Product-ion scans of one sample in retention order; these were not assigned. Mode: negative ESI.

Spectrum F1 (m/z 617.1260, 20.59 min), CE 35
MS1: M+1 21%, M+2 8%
# m/z (Th) | Intensity
309.200 | 999
341.063 | 408
487.223 | 368
275.125 | 360
307.146 | 182
308.268 | 165
599.204 | 145
257.123 | 97
340.096 | 66
486.176 | 66
291.103 | 60
213.240 | 56
274.108 | 48
598.124 | 44
181.056 | 30
310.127 | 24
306.040 | 23
288.997 | 12
276.085 | 12

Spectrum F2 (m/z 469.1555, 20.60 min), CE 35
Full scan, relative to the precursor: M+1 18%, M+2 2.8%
# m/z (Th) | Intensity
339.286 | 999
422.960 | 933
385.080 | 917
422.321 | 70
365.082 | 59
451.040 | 37
407.238 | 28
353.172 | 25
371.134 | 13
363.199 | 13
394.291 | 12
347.415 | 11
433.275 | 10

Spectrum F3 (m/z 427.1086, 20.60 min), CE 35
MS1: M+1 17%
# m/z (Th) | Intensity
383.103 | 999
339.265 | 71
381.233 | 42
409.262 | 37
341.308 | 32

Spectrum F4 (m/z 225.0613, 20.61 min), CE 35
# m/z (Th) | Intensity
179.001 | 999
139.044 | 100
207.108 | 90
151.053 | 24
181.012 | 23

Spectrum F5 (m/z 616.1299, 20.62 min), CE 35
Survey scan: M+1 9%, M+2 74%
# m/z (Th) | Intensity
309.120 | 999
308.097 | 983
486.159 | 512
341.135 | 421
274.043 | 367
340.088 | 363
275.092 | 314
598.199 | 256
307.140 | 134
306.131 | 131
257.160 | 127
256.199 | 101
487.176 | 96
596.963 | 74
290.126 | 53
485.158 | 52
291.020 | 47
212.182 | 44
310.055 | 41
528.335 | 40
213.056 | 31
530.371 | 25
180.012 | 22
181.077 | 13
198.195 | 10

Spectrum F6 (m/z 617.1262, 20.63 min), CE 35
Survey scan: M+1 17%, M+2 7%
# m/z (Th) | Intensity
309.103 | 999
340.947 | 481
275.075 | 384
487.233 | 331
599.213 | 169
257.013 | 164
307.148 | 148
308.092 | 94
291.079 | 82
598.261 | 69
274.108 | 62
486.071 | 51
213.097 | 38
181.003 | 26
310.025 | 23
255.958 | 20
322.946 | 20
341.777 | 19
212.187 | 15
469.067 | 14
290.082 | 13

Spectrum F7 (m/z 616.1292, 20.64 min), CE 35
# m/z (Th) | Intensity
308.091 | 999
309.179 | 957
486.164 | 628
274.060 | 514
598.068 | 460
341.137 | 410
275.154 | 337
340.051 | 326
257.079 | 140
307.087 | 137
306.096 | 132
256.029 | 100
290.118 | 84
487.334 | 68
485.528 | 65
291.134 | 51
339.098 | 39
181.102 | 33
212.189 | 30
213.012 | 25
255.037 | 23
440.149 | 19
468.002 | 15
264.186 | 12
177.867 | 11

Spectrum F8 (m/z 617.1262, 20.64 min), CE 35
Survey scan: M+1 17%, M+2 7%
# m/z (Th) | Intensity
309.127 | 999
341.072 | 440
487.148 | 418
275.046 | 351
599.140 | 220
307.095 | 159
257.028 | 150
310.133 | 128
342.110 | 76
488.226 | 65
600.138 | 55
276.215 | 53
308.169 | 46
291.141 | 36
213.139 | 32
181.022 | 29
258.026 | 14
288.918 | 14
468.972 | 13
264.979 | 12

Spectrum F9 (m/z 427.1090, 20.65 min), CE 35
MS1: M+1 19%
# m/z (Th) | Intensity
383.210 | 999
339.177 | 118
381.226 | 51
409.224 | 39
341.233 | 35
323.291 | 10

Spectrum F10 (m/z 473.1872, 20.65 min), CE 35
# m/z (Th) | Intensity
133.049 | 999
427.115 | 924
455.226 | 904
341.212 | 636
343.219 | 518
310.992 | 427
386.897 | 237
383.278 | 136
202.939 | 109
401.893 | 70
231.028 | 56
388.162 | 56
443.258 | 56
398.660 | 54
429.277 | 50
453.196 | 45
304.884 | 43
437.268 | 39
270.213 | 38
268.201 | 30
389.376 | 26

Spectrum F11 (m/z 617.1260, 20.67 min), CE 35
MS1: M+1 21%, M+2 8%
# m/z (Th) | Intensity
309.126 | 999
341.068 | 452
487.100 | 430
275.039 | 380
599.154 | 234
307.137 | 127
257.072 | 117
310.209 | 106
308.254 | 71
488.170 | 70
342.183 | 59
291.058 | 51
276.079 | 38
600.221 | 38
181.032 | 33
213.158 | 31
289.228 | 16
258.120 | 15
340.076 | 15
469.268 | 12
292.213 | 10
581.371 | 10

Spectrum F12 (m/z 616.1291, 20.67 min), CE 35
# m/z (Th) | Intensity
308.102 | 999
309.173 | 989
486.116 | 466
340.182 | 406
274.071 | 339
341.147 | 282
275.107 | 259
598.333 | 247
307.127 | 165
306.049 | 151
487.137 | 130
256.072 | 124
257.059 | 96
180.982 | 45
291.161 | 44
290.149 | 36
597.500 | 30
339.083 | 28
180.111 | 23
211.931 | 23
213.072 | 18
468.047 | 17
289.150 | 16
305.155 | 14
310.238 | 11

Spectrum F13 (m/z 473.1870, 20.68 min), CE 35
# m/z (Th) | Intensity
455.295 | 999
133.044 | 932
427.351 | 596
311.186 | 534
268.958 | 448
389.030 | 426
383.200 | 387
341.168 | 361
408.993 | 270
340.309 | 267
339.022 | 265
387.134 | 253
253.033 | 141
453.465 | 126
337.194 | 108
252.111 | 108
224.851 | 106
371.205 | 90
332.233 | 76
259.325 | 71
369.022 | 71
411.165 | 58
250.910 | 47
285.092 | 42
303.862 | 31

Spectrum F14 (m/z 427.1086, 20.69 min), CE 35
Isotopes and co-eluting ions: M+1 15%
# m/z (Th) | Intensity
383.248 | 999
339.203 | 86
409.290 | 44
340.982 | 33
381.107 | 26

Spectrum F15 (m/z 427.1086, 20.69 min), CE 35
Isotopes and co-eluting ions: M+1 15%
# m/z (Th) | Intensity
383.229 | 999
339.257 | 785
385.252 | 221
341.062 | 220
297.019 | 66
384.350 | 55
344.978 | 35
230.138 | 27
411.267 | 27
364.767 | 25
325.255 | 19
328.998 | 19
277.097 | 14
395.358 | 13
261.175 | 10
295.188 | 10
280.695 | 10
225.003 | 10

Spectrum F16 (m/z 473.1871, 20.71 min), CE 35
# m/z (Th) | Intensity
341.259 | 999
132.861 | 886
455.212 | 803
428.740 | 282
427.173 | 274
386.906 | 240
340.198 | 235
339.239 | 211
269.172 | 202
343.215 | 196
375.359 | 167
383.061 | 161
333.314 | 161
453.126 | 135
359.317 | 134
218.993 | 111
261.148 | 107
389.323 | 105
311.078 | 93
381.190 | 83
268.274 | 78
205.134 | 72
270.174 | 67
303.720 | 62
385.138 | 60
401.355 | 47
309.029 | 46
369.125 | 39

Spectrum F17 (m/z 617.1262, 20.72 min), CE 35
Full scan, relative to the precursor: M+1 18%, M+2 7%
# m/z (Th) | Intensity
309.084 | 999
310.117 | 603
275.004 | 464
311.161 | 435
600.171 | 374
342.053 | 298
488.180 | 297
341.130 | 280
489.247 | 258
343.023 | 230
276.180 | 221
601.290 | 174
257.042 | 162
308.090 | 137
487.191 | 114
307.207 | 112
290.985 | 64
277.198 | 57
258.167 | 54
213.227 | 45
292.140 | 33
181.074 | 32
470.996 | 24
256.067 | 23
293.252 | 20
543.326 | 19
214.217 | 19
312.093 | 17

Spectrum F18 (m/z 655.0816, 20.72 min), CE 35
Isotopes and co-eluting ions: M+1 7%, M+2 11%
# m/z (Th) | Intensity
345.110 | 999
525.184 | 695
347.094 | 682
379.064 | 498
637.194 | 437
313.171 | 184
309.131 | 92
346.065 | 60
255.221 | 59
275.126 | 40
237.153 | 31
348.198 | 31
294.936 | 31
609.135 | 29
341.166 | 26
636.246 | 25
344.046 | 22
257.043 | 17
561.145 | 16
307.145 | 16
377.651 | 16
506.813 | 15
619.262 | 13
314.160 | 13
303.089 | 12
270.874 | 12
583.224 | 12
239.303 | 11

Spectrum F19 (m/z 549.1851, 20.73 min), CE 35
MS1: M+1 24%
# m/z (Th) | Intensity
503.311 | 999
458.766 | 561
445.495 | 451
401.406 | 300
425.229 | 258
433.354 | 159
419.117 | 142
402.084 | 124
451.081 | 106
444.761 | 102
406.297 | 97
437.461 | 80
461.087 | 66
209.011 | 62
319.020 | 57
417.364 | 57

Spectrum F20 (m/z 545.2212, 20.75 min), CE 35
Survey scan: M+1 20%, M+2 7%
# m/z (Th) | Intensity
413.095 | 999
204.966 | 674
419.238 | 635
319.227 | 283
499.243 | 283
351.325 | 239
527.251 | 131
430.981 | 122
461.097 | 110
191.238 | 94
333.182 | 82
451.067 | 63
453.376 | 50

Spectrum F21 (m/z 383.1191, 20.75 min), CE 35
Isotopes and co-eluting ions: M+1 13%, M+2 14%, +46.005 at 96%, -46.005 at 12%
# m/z (Th) | Intensity
207.089 | 999
365.195 | 681
323.072 | 647
341.295 | 521
112.985 | 320
174.957 | 231
161.090 | 229
321.163 | 204
156.993 | 187
265.060 | 101
293.012 | 80
247.249 | 74
172.982 | 71
339.017 | 67
146.994 | 54
129.074 | 53
336.996 | 48
155.119 | 27
114.888 | 27
125.105 | 20
131.158 | 17
158.947 | 17
347.108 | 16
178.981 | 15
234.930 | 13
143.082 | 10
149.150 | 10
325.343 | 10

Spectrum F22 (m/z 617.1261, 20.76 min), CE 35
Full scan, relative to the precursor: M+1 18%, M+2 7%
# m/z (Th) | Intensity
309.153 | 999
310.124 | 846
488.190 | 536
311.164 | 462
275.254 | 461
342.090 | 369
341.064 | 343
600.116 | 336
343.110 | 336
489.221 | 310
257.034 | 271
276.068 | 229
308.178 | 182
601.170 | 162
307.198 | 156
487.082 | 131
258.180 | 80
181.132 | 70
277.151 | 54
291.081 | 44
292.121 | 42
213.121 | 39
293.085 | 31
582.401 | 31
214.096 | 30
429.348 | 28
587.266 | 25
289.098 | 24

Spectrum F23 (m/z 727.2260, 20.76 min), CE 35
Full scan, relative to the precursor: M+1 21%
# m/z (Th) | Intensity
387.127 | 999
384.144 | 50
383.102 | 43
385.654 | 19
628.938 | 15
531.332 | 14
369.232 | 13
225.181 | 11

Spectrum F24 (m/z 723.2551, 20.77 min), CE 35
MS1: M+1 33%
# m/z (Th) | Intensity
383.215 | 999
703.304 | 351
515.269 | 142
704.046 | 140
499.238 | 70
705.266 | 70
676.823 | 39
591.604 | 34
595.068 | 33
381.120 | 30
457.480 | 28
678.709 | 23
436.322 | 18
365.392 | 17
237.880 | 16
535.073 | 16
542.498 | 16

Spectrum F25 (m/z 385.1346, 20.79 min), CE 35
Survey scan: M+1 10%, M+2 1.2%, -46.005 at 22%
# m/z (Th) | Intensity
339.155 | 999

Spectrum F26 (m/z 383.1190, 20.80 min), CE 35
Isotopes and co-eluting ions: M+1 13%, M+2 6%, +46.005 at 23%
# m/z (Th) | Intensity
365.221 | 999
207.126 | 846
323.181 | 577
112.999 | 557
174.990 | 318
157.011 | 304
321.227 | 303
160.993 | 170
341.148 | 106
307.182 | 72
247.037 | 67
347.248 | 63
124.940 | 50
159.104 | 47
128.874 | 42
265.104 | 41
337.124 | 40
143.047 | 37
188.874 | 32
305.083 | 32
333.111 | 23
114.922 | 22
140.895 | 19
291.262 | 19
200.867 | 17
133.036 | 16
136.850 | 15
131.013 | 14

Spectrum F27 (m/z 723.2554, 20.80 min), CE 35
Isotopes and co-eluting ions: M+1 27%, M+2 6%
# m/z (Th) | Intensity
383.187 | 999
703.320 | 253
591.148 | 70
625.147 | 63
619.527 | 37
704.389 | 35
673.192 | 25
264.929 | 20
687.671 | 14
677.078 | 11

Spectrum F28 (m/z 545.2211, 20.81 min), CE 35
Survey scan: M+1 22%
# m/z (Th) | Intensity
205.074 | 999
527.318 | 481
413.293 | 379
499.040 | 352
419.226 | 247
484.358 | 155
525.560 | 146
485.309 | 126
435.100 | 126
472.940 | 103
425.277 | 103
430.979 | 99
510.059 | 77
203.161 | 67
441.485 | 55
333.114 | 32

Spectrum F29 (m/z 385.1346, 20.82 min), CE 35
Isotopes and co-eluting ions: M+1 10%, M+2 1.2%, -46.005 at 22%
# m/z (Th) | Intensity
339.166 | 999

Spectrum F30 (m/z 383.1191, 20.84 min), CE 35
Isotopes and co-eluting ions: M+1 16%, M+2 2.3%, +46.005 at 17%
# m/z (Th) | Intensity
365.199 | 999
323.164 | 897
207.075 | 817
112.942 | 720
174.970 | 424
321.146 | 290
160.972 | 234
156.968 | 168
341.128 | 111
337.191 | 80
129.072 | 71
265.081 | 64
247.149 | 58
307.138 | 39
251.219 | 32
172.904 | 30
347.148 | 29
303.013 | 26
114.926 | 24
143.027 | 22
140.990 | 20
305.059 | 17
189.226 | 17
334.389 | 14
309.178 | 12
338.899 | 11
124.947 | 11
277.196 | 10

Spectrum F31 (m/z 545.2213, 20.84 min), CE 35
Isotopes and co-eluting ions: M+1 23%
# m/z (Th) | Intensity
205.145 | 999
499.325 | 687
425.179 | 489
410.771 | 334
413.086 | 285
527.346 | 246
503.044 | 238
437.193 | 203
525.019 | 165
418.728 | 115
335.207 | 100
186.965 | 97
389.807 | 91
431.209 | 68
456.269 | 45

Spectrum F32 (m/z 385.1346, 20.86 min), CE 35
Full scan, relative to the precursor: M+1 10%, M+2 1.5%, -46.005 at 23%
# m/z (Th) | Intensity
339.132 | 999

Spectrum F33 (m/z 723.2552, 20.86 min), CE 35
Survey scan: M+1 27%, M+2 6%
# m/z (Th) | Intensity
383.280 | 999
704.465 | 315
384.286 | 308
680.337 | 210
703.444 | 174
575.856 | 95
430.943 | 84
692.663 | 74
622.901 | 61
640.973 | 51
705.379 | 51
502.107 | 47
414.196 | 31
516.324 | 30
413.032 | 28
554.143 | 28
675.510 | 25
653.198 | 23
633.208 | 19
657.892 | 12

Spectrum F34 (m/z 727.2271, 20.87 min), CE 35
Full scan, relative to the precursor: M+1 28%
# m/z (Th) | Intensity
387.063 | 999
384.232 | 112
383.192 | 74
225.202 | 26
267.225 | 18
385.217 | 17
297.229 | 14

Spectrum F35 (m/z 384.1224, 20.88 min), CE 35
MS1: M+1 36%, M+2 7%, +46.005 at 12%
# m/z (Th) | Intensity
366.331 | 999
324.263 | 776
207.154 | 657
208.064 | 592
113.092 | 502
176.111 | 295
175.047 | 279
338.096 | 244
323.338 | 229
322.086 | 187
266.248 | 155
348.195 | 148
114.062 | 130
342.185 | 125
158.072 | 112
156.962 | 72
275.227 | 47

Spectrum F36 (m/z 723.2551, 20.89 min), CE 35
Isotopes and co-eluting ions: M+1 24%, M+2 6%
# m/z (Th) | Intensity
384.198 | 999
383.263 | 783
704.430 | 567
494.286 | 83
401.047 | 59
703.378 | 59
643.897 | 52
590.476 | 52
687.906 | 38
705.492 | 38
459.400 | 31
607.399 | 23
209.963 | 21
513.922 | 17
652.227 | 12

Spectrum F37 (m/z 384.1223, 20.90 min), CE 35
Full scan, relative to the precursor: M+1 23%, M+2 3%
# m/z (Th) | Intensity
366.170 | 999
207.122 | 858
324.239 | 565
208.018 | 556
114.028 | 370
112.936 | 359
323.232 | 323
156.953 | 299
175.142 | 219
320.922 | 195
322.142 | 174
365.144 | 137
248.137 | 132
161.091 | 131
162.138 | 74
129.070 | 70
158.015 | 57
134.086 | 53
176.099 | 47
348.101 | 45
118.088 | 41
307.211 | 32
130.927 | 29
278.123 | 28
141.947 | 28
201.075 | 28
362.311 | 26
129.944 | 25

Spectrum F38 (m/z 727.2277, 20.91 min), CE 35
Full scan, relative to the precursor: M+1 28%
# m/z (Th) | Intensity
387.149 | 999
383.214 | 130
384.285 | 130
385.333 | 35
225.056 | 34
708.424 | 16
267.176 | 16
709.264 | 10

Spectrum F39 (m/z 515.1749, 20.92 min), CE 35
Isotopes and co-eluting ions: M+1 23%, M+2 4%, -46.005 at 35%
# m/z (Th) | Intensity
341.269 | 999
399.290 | 571
498.101 | 364
389.189 | 354
387.217 | 350
481.136 | 300
343.424 | 286
310.868 | 255
471.315 | 218
379.039 | 194
173.004 | 156
175.094 | 150
469.078 | 89

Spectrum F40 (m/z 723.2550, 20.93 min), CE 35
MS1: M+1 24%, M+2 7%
# m/z (Th) | Intensity
383.224 | 999
384.292 | 525
703.500 | 352
706.303 | 177
679.978 | 173
704.503 | 153
520.218 | 146
596.346 | 118
381.147 | 102
678.157 | 72
619.157 | 69
455.058 | 57
515.165 | 39
620.457 | 30
552.005 | 28
567.457 | 24

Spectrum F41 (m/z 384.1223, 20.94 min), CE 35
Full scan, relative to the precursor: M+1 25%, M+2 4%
# m/z (Th) | Intensity
366.304 | 999
208.132 | 579
324.071 | 462
322.114 | 393
207.055 | 363
323.247 | 338
113.037 | 175
365.247 | 174
175.065 | 140
114.078 | 120
176.129 | 92
161.137 | 71
308.304 | 64
324.712 | 61
348.193 | 59
128.866 | 55
115.022 | 47
130.001 | 45
266.200 | 44
174.147 | 42
143.087 | 34
112.142 | 31
151.974 | 27
243.722 | 23
194.069 | 22
248.272 | 20
278.222 | 19
162.068 | 17

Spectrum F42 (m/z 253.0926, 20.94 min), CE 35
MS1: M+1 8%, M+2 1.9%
# m/z (Th) | Intensity
208.169 | 999
167.780 | 238
218.102 | 188

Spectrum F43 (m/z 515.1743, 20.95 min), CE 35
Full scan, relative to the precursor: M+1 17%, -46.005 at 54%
# m/z (Th) | Intensity
469.204 | 999
262.904 | 402
425.030 | 357
341.243 | 348
495.229 | 304
422.245 | 257
287.766 | 246
454.968 | 231
205.073 | 214
470.195 | 200
380.894 | 189
334.985 | 180
496.742 | 163
383.079 | 137
175.214 | 129
343.113 | 77

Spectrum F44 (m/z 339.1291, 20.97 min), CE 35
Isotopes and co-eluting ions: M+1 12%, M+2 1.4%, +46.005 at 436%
# m/z (Th) | Intensity
207.131 | 999
161.049 | 70
100.940 | 15
233.109 | 15
112.933 | 13
293.116 | 13
158.980 | 12

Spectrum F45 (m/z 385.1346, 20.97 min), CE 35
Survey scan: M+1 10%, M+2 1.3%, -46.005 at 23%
# m/z (Th) | Intensity
340.206 | 999
339.298 | 111

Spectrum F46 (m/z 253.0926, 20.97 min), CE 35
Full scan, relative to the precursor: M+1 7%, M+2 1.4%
# m/z (Th) | Intensity
161.898 | 999
208.110 | 978
188.848 | 308
238.987 | 209
156.197 | 209
102.918 | 166

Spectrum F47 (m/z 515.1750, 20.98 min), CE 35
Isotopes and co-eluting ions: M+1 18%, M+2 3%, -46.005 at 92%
# m/z (Th) | Intensity
469.252 | 999
495.229 | 998
322.016 | 551
497.193 | 543
383.351 | 365
175.156 | 356
369.065 | 261
471.351 | 240
269.176 | 216
415.395 | 101
307.196 | 101
246.969 | 86
485.241 | 79

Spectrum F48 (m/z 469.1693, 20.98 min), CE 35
# m/z (Th) | Intensity
339.211 | 999
423.053 | 741
385.185 | 671
383.322 | 391
384.394 | 263
422.431 | 196
320.087 | 126
260.867 | 54
362.266 | 52
425.121 | 51
407.105 | 48
321.084 | 45
347.137 | 43
451.172 | 34
279.205 | 31
335.282 | 29
346.329 | 26
262.182 | 25
215.039 | 21
381.384 | 21
345.069 | 17
334.024 | 17
216.975 | 16
432.126 | 16
235.167 | 13
354.149 | 13
278.165 | 13
432.809 | 12

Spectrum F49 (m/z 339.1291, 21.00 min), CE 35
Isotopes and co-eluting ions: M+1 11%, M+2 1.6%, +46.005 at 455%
# m/z (Th) | Intensity
207.072 | 999
160.969 | 71
293.101 | 21
233.043 | 17
100.894 | 14
125.042 | 11
113.018 | 10

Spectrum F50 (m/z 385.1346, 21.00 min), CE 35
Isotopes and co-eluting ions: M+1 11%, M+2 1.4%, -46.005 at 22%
# m/z (Th) | Intensity
340.224 | 999
339.210 | 125

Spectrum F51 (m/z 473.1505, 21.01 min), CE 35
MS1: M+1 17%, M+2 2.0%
# m/z (Th) | Intensity
426.878 | 999
453.203 | 911
383.232 | 759
251.193 | 690
341.154 | 455
437.167 | 359
308.864 | 280
443.092 | 226
339.221 | 184
455.053 | 182
439.440 | 180
302.715 | 175
429.203 | 169
388.046 | 146
362.053 | 117
385.230 | 105
343.073 | 101
311.974 | 87
266.916 | 79
445.286 | 76
325.154 | 76
251.980 | 76
248.986 | 67
269.165 | 66
377.275 | 58
321.057 | 49
342.087 | 48
428.389 | 48

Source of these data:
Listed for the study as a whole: Petroselinum crispum, blank sample
Instrument: LTQ-FT (Thermo Fisher Scientific)
Run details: cultivar: Paramount; treatment: cultivation shelf grown, 15N labeled; organism: Petroselinum crispum; tissue: shoot
Title: LC-MS analysis of parsley
